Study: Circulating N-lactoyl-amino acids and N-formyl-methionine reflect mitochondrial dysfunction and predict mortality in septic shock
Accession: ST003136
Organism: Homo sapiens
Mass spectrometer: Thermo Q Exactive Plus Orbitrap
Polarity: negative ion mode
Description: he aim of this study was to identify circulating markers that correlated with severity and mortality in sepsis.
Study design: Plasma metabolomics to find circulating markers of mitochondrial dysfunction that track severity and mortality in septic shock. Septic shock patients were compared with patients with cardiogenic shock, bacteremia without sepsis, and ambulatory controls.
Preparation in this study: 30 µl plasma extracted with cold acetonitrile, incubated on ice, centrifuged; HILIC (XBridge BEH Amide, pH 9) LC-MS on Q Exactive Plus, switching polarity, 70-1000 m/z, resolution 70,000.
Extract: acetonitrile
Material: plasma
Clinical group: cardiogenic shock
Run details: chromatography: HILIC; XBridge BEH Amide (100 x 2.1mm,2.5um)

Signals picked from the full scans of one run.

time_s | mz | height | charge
194 | 102.010 | 3.9e4 | -
195 | 85.004 | 8.4e5 | -
195 | 98.967 | 5.7e5 | -
195 | 217.027 | 5.7e5 | -
195 | 113.049 | 5.0e5 | -
195 | 110.899 | 3.7e5 | -
195 | 219.037 | 2.3e5 | -
195 | 71.014 | 2.2e5 | -
195 | 326.759 | 2.1e5 | -
195 | 328.756 | 1.8e5 | -
195 | 272.795 | 1.6e5 | -
195 | 164.836 | 1.6e5 | -
195 | 275.036 | 1.5e5 | -
195 | 166.860 | 1.3e5 | -
195 | 173.057 | 1.3e5 | -
195 | 291.112 | 1.2e5 | -
195 | 137.892 | 1.1e5 | -
195 | 486.035 | 1.1e5 | -
195 | 293.997 | 8.7e4 | -
195 | 228.813 | 8.2e4 | -
195 | 383.013 | 8.2e4 | -
195 | 508.061 | 6.8e4 | -
195 | 267.109 | 6.4e4 | -
195 | 122.033 | 6.3e4 | -
195 | 132.045 | 6.0e4 | -
195 | 153.030 | 5.5e4 | -
195 | 199.007 | 5.4e4 | -
195 | 160.040 | 4.7e4 | -
195 | 132.020 | 4.6e4 | -
195 | 198.840 | 4.4e4 | -
195 | 167.108 | 4.2e4 | -
196 | 268.801 | 7.5e5 | -
196 | 160.842 | 7.1e5 | -
196 | 162.839 | 6.7e5 | -
196 | 270.798 | 5.3e5 | -
196 | 257.151 | 2.4e5 | -
196 | 179.048 | 2.0e5 | -
196 | 149.045 | 1.6e5 | -
196 | 398.104 | 1.2e5 | -
196 | 324.762 | 1.2e5 | -
196 | 148.022 | 1.2e5 | -
196 | 181.042 | 1.1e5 | -
196 | 342.734 | 9.9e4 | -
196 | 159.030 | 9.6e4 | -
196 | 186.077 | 9.5e4 | -
196 | 384.718 | 9.0e4 | -
196 | 110.036 | 8.8e4 | -
196 | 258.992 | 8.0e4 | -
196 | 161.842 | 7.8e4 | -
196 | 373.102 | 7.8e4 | -
196 | 336.114 | 6.4e4 | -
196 | 257.043 | 6.0e4 | -
196 | 300.749 | 5.3e4 | -
196 | 265.069 | 5.1e4 | -
196 | 118.969 | 5.0e4 | -
196 | 311.078 | 4.8e4 | -
196 | 111.009 | 4.8e4 | -
196 | 199.001 | 4.7e4 | -
197 | 507.108 | 5.1e5 | -
197 | 221.030 | 4.1e5 | -
197 | 112.048 | 3.5e5 | -
197 | 261.087 | 3.0e5 | -
197 | 543.085 | 2.1e5 | 1
197 | 257.078 | 1.9e5 | -
197 | 371.105 | 1.7e5 | -
197 | 112.012 | 1.5e5 | -
197 | 313.120 | 1.3e5 | -
197 | 271.041 | 1.1e5 | -
197 | 178.026 | 1.0e5 | -
197 | 267.135 | 1.0e5 | -
197 | 249.088 | 1.0e5 | -
197 | 342.078 | 8.2e4 | -
197 | 151.022 | 8.1e4 | -
197 | 288.769 | 8.0e4 | -
197 | 218.990 | 7.8e4 | -
197 | 243.027 | 7.5e4 | -
197 | 200.986 | 7.1e4 | -
197 | 287.085 | 6.7e4 | -
197 | 225.065 | 6.6e4 | -
197 | 134.037 | 5.9e4 | -
197 | 400.692 | 5.9e4 | -
197 | 340.736 | 5.4e4 | -
197 | 158.847 | 5.2e4 | -
197 | 273.038 | 5.0e4 | -
197 | 488.193 | 5.0e4 | -
197 | 252.979 | 3.8e4 | -
198 | 263.063 | 8.5e5 | -
198 | 193.062 | 6.4e5 | 1
198 | 190.054 | 5.3e5 | 1
198 | 195.103 | 3.9e5 | 1
198 | 464.053 | 3.1e5 | 1
198 | 174.964 | 3.1e5 | -
198 | 112.055 | 2.8e5 | -
198 | 135.045 | 2.7e5 | -
198 | 245.061 | 2.5e5 | -
198 | 334.118 | 2.4e5 | -
198 | 163.040 | 2.3e5 | -
198 | 222.968 | 2.3e5 | -
198 | 149.025 | 2.1e5 | -
198 | 161.009 | 2.0e5 | -
198 | 219.024 | 2.0e5 | -
198 | 343.995 | 1.8e5 | -
198 | 506.064 | 1.8e5 | 1
198 | 222.077 | 1.7e5 | -
198 | 175.001 | 1.5e5 | -
198 | 209.032 | 1.4e5 | -
198 | 182.032 | 1.4e5 | -
198 | 167.021 | 1.3e5 | -
198 | 220.062 | 1.3e5 | -
198 | 245.012 | 1.2e5 | -
198 | 292.071 | 1.2e5 | -
198 | 176.961 | 1.1e5 | -
198 | 115.004 | 1.0e5 | -
198 | 329.152 | 1.0e5 | -
198 | 172.098 | 1.0e5 | -
198 | 224.002 | 9.7e4 | -
198 | 301.051 | 9.6e4 | -
198 | 119.050 | 9.0e4 | -
198 | 291.083 | 8.4e4 | -
198 | 168.832 | 8.1e4 | -
198 | 218.030 | 8.0e4 | -
198 | 214.997 | 7.8e4 | -
198 | 444.674 | 7.6e4 | -
198 | 140.046 | 7.3e4 | -
198 | 241.030 | 7.3e4 | -
198 | 360.145 | 7.1e4 | -
198 | 243.046 | 6.8e4 | -
198 | 277.096 | 6.7e4 | -
198 | 173.968 | 6.7e4 | -
198 | 221.053 | 6.5e4 | -
198 | 180.067 | 6.4e4 | -
198 | 388.712 | 6.3e4 | -
198 | 442.142 | 6.0e4 | -
198 | 250.982 | 5.7e4 | -
198 | 202.961 | 5.6e4 | -
198 | 275.982 | 5.5e4 | -
198 | 442.677 | 5.4e4 | -
198 | 327.067 | 5.4e4 | -
198 | 122.036 | 4.9e4 | -
198 | 187.061 | 4.8e4 | -
198 | 321.001 | 4.4e4 | -
200 | 336.101 | 7.4e5 | 1
200 | 164.839 | 4.4e5 | -
200 | 220.971 | 3.9e5 | -
200 | 200.034 | 3.3e5 | -
200 | 315.042 | 3.1e5 | 1
200 | 276.978 | 2.4e5 | -
200 | 166.835 | 1.8e5 | -
200 | 132.868 | 1.7e5 | -
200 | 158.939 | 1.7e5 | -
200 | 188.093 | 1.5e5 | -
200 | 93.010 | 1.4e5 | -
200 | 197.046 | 1.4e5 | -
200 | 202.032 | 1.1e5 | -
200 | 277.090 | 9.3e4 | -
200 | 184.005 | 9.0e4 | -
200 | 267.992 | 8.7e4 | -
200 | 167.002 | 7.2e4 | -
200 | 280.938 | 6.0e4 | -
200 | 311.912 | 5.8e4 | -
200 | 151.113 | 5.6e4 | -
200 | 277.033 | 5.5e4 | -
200 | 186.002 | 5.4e4 | -
200 | 92.925 | 5.1e4 | -
200 | 135.971 | 4.7e4 | -
200 | 460.648 | 4.4e4 | -
200 | 142.014 | 4.4e4 | -
200 | 236.928 | 4.4e4 | -
200 | 125.900 | 4.2e4 | -
200 | 300.968 | 4.0e4 | -
200 | 238.108 | 4.0e4 | -
200 | 221.970 | 4.0e4 | -
201 | 208.935 | 6.3e5 | -
201 | 252.942 | 4.9e5 | -
201 | 185.022 | 3.1e5 | -
201 | 210.932 | 2.8e5 | -
201 | 312.909 | 2.2e5 | -
201 | 254.939 | 2.1e5 | -
201 | 234.931 | 1.2e5 | -
201 | 134.865 | 1.0e5 | -
201 | 187.019 | 1.0e5 | -
201 | 314.905 | 9.3e4 | -
201 | 278.975 | 9.0e4 | -
201 | 253.942 | 8.2e4 | -
201 | 209.934 | 8.2e4 | -
201 | 173.039 | 8.1e4 | -
201 | 348.089 | 4.8e4 | -
201 | 156.043 | 3.8e4 | -
202 | 330.919 | 5.2e5 | 1
202 | 346.092 | 1.6e5 | -
202 | 310.116 | 1.1e5 | -
202 | 367.055 | 8.8e4 | -
202 | 253.019 | 7.2e4 | -
202 | 213.078 | 3.0e4 | -
202 | 283.109 | 2.9e4 | -
203 | 258.921 | 2.5e5 | -
203 | 162.042 | 1.4e5 | -
203 | 257.925 | 6.1e4 | -
204 | 245.078 | 4.2e5 | 1
204 | 385.028 | 6.6e4 | -
204 | 305.099 | 5.4e4 | -
204 | 282.052 | 4.9e4 | -
204 | 295.807 | 4.1e4 | -
204 | 260.918 | 3.6e4 | -
206 | 276.932 | 9.8e4 | -
206 | 90.010 | 7.8e4 | -
206 | 158.119 | 7.4e4 | -
207 | 114.031 | 2.0e5 | -
207 | 193.013 | 1.5e5 | -
207 | 97.005 | 1.1e5 | -
207 | 583.256 | 5.5e4 | -
208 | 305.055 | 8.7e5 | 1
208 | 195.010 | 4.9e4 | -
209 | 293.055 | 1.6e5 | -
209 | 257.078 | 1.2e5 | -
209 | 137.036 | 1.1e5 | -
209 | 295.052 | 6.2e4 | -
212 | 619.289 | 5.6e5 | 1
212 | 599.321 | 1.0e5 | -
212 | 199.954 | 9.8e4 | -
212 | 151.040 | 9.2e4 | -
212 | 411.108 | 6.8e4 | -
212 | 621.304 | 5.6e4 | -
213 | 198.954 | 8.6e5 | -
213 | 215.015 | 5.3e5 | 1
213 | 581.241 | 9.0e4 | 1
213 | 597.305 | 8.6e4 | -
213 | 99.926 | 6.9e4 | -
213 | 232.925 | 4.9e4 | -
214 | 595.289 | 1.3e5 | 1
214 | 188.035 | 3.0e4 | -
215 | 332.077 | 5.7e4 | -
215 | 278.055 | 3.9e4 | -
217 | 511.068 | 4.9e5 | 1
217 | 180.053 | 3.3e5 | -
217 | 262.620 | 1.8e5 | -
217 | 156.012 | 1.5e5 | -
217 | 183.052 | 1.4e5 | -
217 | 200.951 | 6.7e4 | -
217 | 172.958 | 6.6e4 | -
217 | 253.048 | 6.4e4 | -
217 | 156.103 | 5.2e4 | -
217 | 515.061 | 3.9e4 | -
217 | 216.029 | 3.4e4 | -
218 | 199.038 | 8.7e5 | 1
218 | 197.958 | 2.1e5 | -
218 | 267.035 | 1.6e5 | -
218 | 418.070 | 1.4e5 | -
218 | 462.177 | 1.0e5 | -
218 | 280.993 | 7.2e4 | -
218 | 282.991 | 5.0e4 | -
218 | 943.512 | 4.0e4 | -
219 | 139.985 | 8.8e5 | -
219 | 128.035 | 7.8e5 | -
219 | 88.004 | 5.3e5 | -
219 | 263.628 | 2.3e5 | 2
219 | 197.973 | 1.4e5 | -
219 | 167.035 | 1.4e5 | -
219 | 528.264 | 1.3e5 | -
219 | 163.061 | 1.1e5 | -
219 | 350.088 | 1.1e5 | -
219 | 151.007 | 1.0e5 | -
219 | 217.062 | 1.0e5 | -
219 | 108.920 | 8.6e4 | -
219 | 277.096 | 8.4e4 | -
219 | 252.088 | 7.4e4 | -
219 | 223.082 | 6.3e4 | -
219 | 159.102 | 5.5e4 | -
219 | 316.970 | 5.4e4 | -
219 | 242.044 | 5.3e4 | -
219 | 91.967 | 4.9e4 | -
219 | 266.039 | 4.6e4 | -
219 | 271.228 | 4.3e4 | -
219 | 319.241 | 3.6e4 | -
220 | 106.059 | 8.5e5 | -
220 | 87.973 | 4.3e5 | -
220 | 77.016 | 4.2e5 | -
220 | 74.940 | 2.2e5 | -
220 | 134.013 | 1.5e5 | -
220 | 106.923 | 1.1e5 | -
220 | 151.017 | 1.1e5 | -
220 | 98.036 | 8.8e4 | -
220 | 328.484 | 7.5e4 | -
220 | 138.056 | 7.3e4 | -
220 | 695.332 | 7.1e4 | -
220 | 329.483 | 6.9e4 | -
220 | 946.009 | 6.9e4 | -
220 | 196.843 | 6.3e4 | -
220 | 138.988 | 5.5e4 | -
220 | 462.989 | 3.5e4 | -
221 | 252.045 | 7.0e5 | -
221 | 264.101 | 6.8e5 | -
221 | 140.976 | 5.5e5 | 1
221 | 127.051 | 4.7e5 | -
221 | 89.970 | 3.4e5 | -
221 | 151.019 | 3.3e5 | -
221 | 195.976 | 2.8e5 | -
221 | 193.979 | 2.3e5 | -
221 | 288.778 | 1.7e5 | -
221 | 125.946 | 1.6e5 | -
221 | 245.093 | 1.4e5 | -
221 | 123.949 | 1.3e5 | -
221 | 242.997 | 1.2e5 | -
221 | 836.009 | 1.1e5 | -
221 | 291.210 | 1.1e5 | -
221 | 232.019 | 1.0e5 | -
221 | 838.006 | 1.0e5 | -
221 | 136.009 | 6.6e4 | -
221 | 837.340 | 6.1e4 | -
221 | 133.061 | 6.0e4 | -
221 | 290.776 | 6.0e4 | -
221 | 840.002 | 5.8e4 | -
221 | 278.938 | 5.8e4 | -
221 | 356.983 | 5.0e4 | -
221 | 497.659 | 5.0e4 | -
221 | 839.337 | 4.9e4 | -
221 | 785.003 | 4.8e4 | -
221 | 355.984 | 4.7e4 | -
221 | 695.998 | 4.7e4 | -
221 | 301.983 | 4.3e4 | -
221 | 220.938 | 4.2e4 | -
221 | 164.035 | 3.8e4 | -
221 | 112.004 | 3.0e4 | -
223 | 112.986 | 7.5e5 | -
223 | 245.012 | 7.1e5 | -
223 | 131.035 | 6.8e5 | -
223 | 112.999 | 6.6e5 | 1
223 | 166.018 | 5.8e5 | -
223 | 145.051 | 4.5e5 | -
223 | 126.031 | 4.2e5 | -
223 | 105.019 | 4.0e5 | -
223 | 119.045 | 3.7e5 | -
223 | 159.066 | 3.5e5 | -
223 | 173.082 | 3.2e5 | -
223 | 150.056 | 3.2e5 | -
223 | 187.098 | 3.1e5 | -
223 | 182.028 | 3.0e5 | -
223 | 307.048 | 2.9e5 | -
223 | 108.029 | 2.4e5 | -
223 | 196.028 | 2.2e5 | -
223 | 112.015 | 2.1e5 | -
223 | 293.029 | 2.0e5 | -
223 | 222.077 | 2.0e5 | -
223 | 127.015 | 2.0e5 | -
223 | 167.066 | 1.8e5 | -
223 | 123.048 | 1.5e5 | -
223 | 257.176 | 1.4e5 | -
223 | 92.975 | 1.4e5 | -
223 | 156.067 | 1.3e5 | -
223 | 201.113 | 1.3e5 | -
223 | 128.010 | 1.2e5 | -
223 | 157.062 | 1.2e5 | -
223 | 143.071 | 1.1e5 | -
223 | 121.033 | 1.1e5 | -
223 | 88.041 | 1.1e5 | -
223 | 175.025 | 1.1e5 | -
223 | 120.049 | 1.0e5 | -
223 | 156.030 | 9.2e4 | -
223 | 615.103 | 8.6e4 | -
223 | 110.025 | 8.5e4 | -
223 | 171.066 | 8.5e4 | -
223 | 185.082 | 8.4e4 | -
223 | 121.044 | 8.3e4 | -
223 | 138.020 | 7.4e4 | -
223 | 192.067 | 6.5e4 | -
223 | 838.671 | 5.7e4 | -
224 | 152.023 | 9.0e5 | 1
224 | 129.056 | 9.0e5 | 1
224 | 93.997 | 8.9e5 | -
224 | 214.077 | 8.7e5 | -
224 | 144.067 | 8.1e5 | 1
224 | 88.004 | 8.1e5 | -
224 | 105.053 | 7.9e5 | -
224 | 94.981 | 7.3e5 | -
224 | 259.018 | 6.9e5 | -
224 | 167.046 | 6.9e5 | -
224 | 188.093 | 6.7e5 | -
224 | 183.139 | 5.9e5 | -
224 | 158.082 | 5.7e5 | -
224 | 79.957 | 5.6e5 | -
224 | 78.986 | 4.6e5 | -
224 | 220.115 | 4.0e5 | -
224 | 74.025 | 3.9e5 | -
224 | 311.071 | 3.7e5 | -
224 | 129.037 | 3.6e5 | -
224 | 281.249 | 3.5e5 | 1
224 | 130.051 | 3.4e5 | -
224 | 231.992 | 3.2e5 | -
224 | 161.082 | 3.0e5 | -
224 | 279.233 | 3.0e5 | 1
224 | 486.083 | 2.7e5 | -
224 | 106.981 | 2.7e5 | -
224 | 125.991 | 2.6e5 | -
224 | 217.035 | 2.0e5 | -
224 | 132.055 | 2.0e5 | -
224 | 143.035 | 2.0e5 | -
224 | 186.114 | 1.9e5 | -
224 | 303.233 | 1.8e5 | -
224 | 139.017 | 1.6e5 | -
224 | 172.062 | 1.6e5 | -
